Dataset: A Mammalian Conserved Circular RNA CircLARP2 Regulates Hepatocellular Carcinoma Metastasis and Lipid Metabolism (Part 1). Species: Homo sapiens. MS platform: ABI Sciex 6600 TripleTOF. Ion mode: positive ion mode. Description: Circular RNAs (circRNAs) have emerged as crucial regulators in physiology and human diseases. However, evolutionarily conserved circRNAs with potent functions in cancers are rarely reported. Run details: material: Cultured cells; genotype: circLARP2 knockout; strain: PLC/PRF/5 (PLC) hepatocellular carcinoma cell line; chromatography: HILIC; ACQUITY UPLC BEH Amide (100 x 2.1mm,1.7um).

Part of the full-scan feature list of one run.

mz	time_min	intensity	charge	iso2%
809.010	8.03	4.3e3	-	-
760.549	8.03	3.8e3	-	-
793.676	8.03	3.5e3	-	-
274.969	8.03	3.3e3	-	-
229.153	8.03	2.9e3	-	-
336.046	8.03	2.7e3	-	-
138.053	8.03	2.5e3	-	-
793.176	8.03	2.2e3	-	-
180.088	8.05	1.9e4	-	-
425.106	8.05	5.7e3	-	-
396.137	8.05	4.0e3	-	-
760.424	8.05	4.0e3	2	-
332.073	8.05	3.9e3	-	-
329.142	8.05	3.8e3	-	-
685.175	8.05	3.4e3	-	-
988.388	8.05	3.2e3	-	-
291.151	8.05	2.2e3	-	-
399.142	8.06	2.0e4	-	-
339.106	8.06	6.4e3	-	-
188.115	8.06	5.6e3	-	-
344.058	8.06	4.6e3	-	-
760.813	8.06	4.2e3	-	-
437.149	8.06	4.1e3	-	-
370.070	8.06	3.4e3	-	-
529.979	8.06	3.4e3	-	-
869.347	8.06	3.4e3	-	-
293.097	8.06	3.0e3	-	-
286.053	8.06	2.8e3	-	-
426.004	8.06	2.8e3	-	-
407.091	8.06	2.7e3	-	-
760.304	8.06	2.3e3	-	-
276.069	8.06	2.2e3	-	-
292.101	8.06	2.1e3	-	-
472.573	8.07	5.7e3	-	-
250.037	8.07	4.4e3	-	-
241.030	8.07	4.0e3	-	-
624.078	8.07	3.2e3	-	-
422.108	8.07	3.2e3	-	-
445.076	8.07	2.9e3	-	-
449.074	8.07	2.7e3	-	-
